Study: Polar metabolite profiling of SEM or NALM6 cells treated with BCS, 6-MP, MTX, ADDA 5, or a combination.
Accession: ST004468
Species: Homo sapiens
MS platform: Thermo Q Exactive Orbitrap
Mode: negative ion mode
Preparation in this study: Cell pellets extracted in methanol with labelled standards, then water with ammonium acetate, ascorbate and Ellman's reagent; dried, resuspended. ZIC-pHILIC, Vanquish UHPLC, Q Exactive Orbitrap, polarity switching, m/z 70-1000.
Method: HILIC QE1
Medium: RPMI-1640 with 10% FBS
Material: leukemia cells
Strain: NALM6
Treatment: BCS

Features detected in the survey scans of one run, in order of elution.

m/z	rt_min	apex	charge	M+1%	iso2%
183.971	9.39	5.7e5	-	-	-
421.040	9.39	5.5e5	-	-	-
321.047	9.39	5.5e5	-	-	-
169.014	9.39	5.5e5	-	-	-
135.057	9.39	5.4e5	-	-	-
283.265	9.39	5.4e5	-	-	-
312.061	9.39	5.4e5	-	-	-
335.074	9.39	5.3e5	-	-	-
345.058	9.39	5.1e5	-	-	-
200.998	9.39	5.1e5	-	-	-
305.052	9.39	5.1e5	-	-	-
337.090	9.39	5.0e5	-	-	-
261.110	9.39	5.0e5	-	-	-
113.025	9.39	5.0e5	-	-	-
276.073	9.39	5.0e5	-	-	-
172.025	9.39	4.9e5	-	-	-
86.025	9.39	4.9e5	-	-	-
110.991	9.39	4.9e5	-	-	-
83.025	9.39	4.8e5	-	-	-
207.051	9.39	4.8e5	-	-	-
393.013	9.39	4.8e5	-	-	-
293.176	9.39	4.7e5	-	-	-
381.049	9.39	4.6e5	-	-	-
168.013	9.39	4.5e5	-	-	-
323.063	9.39	4.5e5	-	-	-
503.056	9.39	4.4e5	-	-	-
136.033	9.39	4.4e5	-	-	-
168.984	9.39	4.3e5	-	-	-
291.084	9.39	4.3e5	-	-	-
118.051	9.39	4.3e5	-	-	-
456.994	9.39	4.2e5	-	-	-
276.988	9.39	4.2e5	-	-	-
154.981	9.39	4.1e5	-	-	-
405.030	9.39	4.1e5	-	-	-
144.007	9.42	2.7e6	-	-	-
103.004	9.42	1.6e6	-	-	-
183.007	9.42	8.4e5	-	-	-
78.959	9.47	1.3e6	-	-	-
288.997	9.47	7.1e5	-	-	-
185.010	9.47	5.4e5	-	-	-
367.052	9.47	5.3e5	-	-	-
304.992	9.47	4.1e5	-	-	-
259.023	9.50	9.9e5	1	8	-
146.046	9.50	7.3e5	-	-	-
174.947	9.50	4.4e5	-	-	-
245.972	9.56	3.7e6	1	7	5
302.052	9.56	1.8e6	1	13	-
333.060	9.56	1.2e6	1	11	-
382.966	9.56	4.9e5	-	-	-
144.007	9.58	9.3e5	-	-	-
180.028	9.58	6.7e5	-	-	-
76.988	9.58	4.5e5	-	-	-
73.017	9.61	1.1e6	-	-	-
128.012	9.61	6.9e5	-	-	-
100.017	9.61	5.6e5	-	-	-
99.033	9.61	5.3e5	-	-	-
377.018	9.64	3.4e6	1	12	2
123.999	9.64	1.1e6	-	-	-
376.022	9.64	8.2e5	-	-	-
394.032	9.64	5.4e5	-	-	-
395.028	9.66	2.2e6	1	12	4
257.982	9.66	2.2e6	1	15	-
201.004	9.66	1.5e6	-	-	-
255.233	9.66	9.4e5	1	19	-
129.030	9.66	7.4e5	-	-	-
227.961	9.66	7.1e5	-	-	-
177.031	9.66	5.0e5	-	-	-
154.981	9.66	4.2e5	-	-	-
242.055	9.66	4.0e5	-	-	-
115.004	9.69	5.4e6	-	-	-
85.004	9.69	5.9e5	-	-	-
172.958	9.69	4.0e5	-	-	-
363.002	9.72	5.2e6	1	9	3
319.012	9.72	4.2e6	1	9	2
349.023	9.72	2.8e6	-	-	-
273.073	9.72	2.1e6	1	9	-
275.022	9.72	1.4e6	1	8	-
362.006	9.72	1.2e6	-	-	-
333.028	9.72	1.2e6	1	9	-
161.046	9.72	1.1e6	-	-	-
345.058	9.72	1.1e6	1	14	-
318.016	9.72	1.0e6	-	-	-
243.063	9.72	7.3e5	1	9	-
351.038	9.72	7.1e5	1	12	-
348.026	9.72	6.7e5	-	-	-
192.052	9.72	5.4e5	-	-	-
247.027	9.72	4.5e5	-	-	-
361.023	9.72	4.2e5	-	-	-
177.004	9.80	1.4e6	-	-	-
98.025	9.85	6.2e5	-	-	-
94.981	9.88	6.5e6	-	-	-
111.009	9.88	6.1e6	1	6	-
578.960	9.88	5.6e6	1	24	13
392.017	9.88	5.1e6	-	-	-
182.010	9.88	4.9e6	-	-	-
306.986	9.88	4.8e6	1	11	-
407.028	9.88	4.4e6	1	15	2
96.970	9.88	4.1e6	-	-	-
138.020	9.88	4.1e6	-	-	-
349.023	9.88	4.0e6	1	14	2
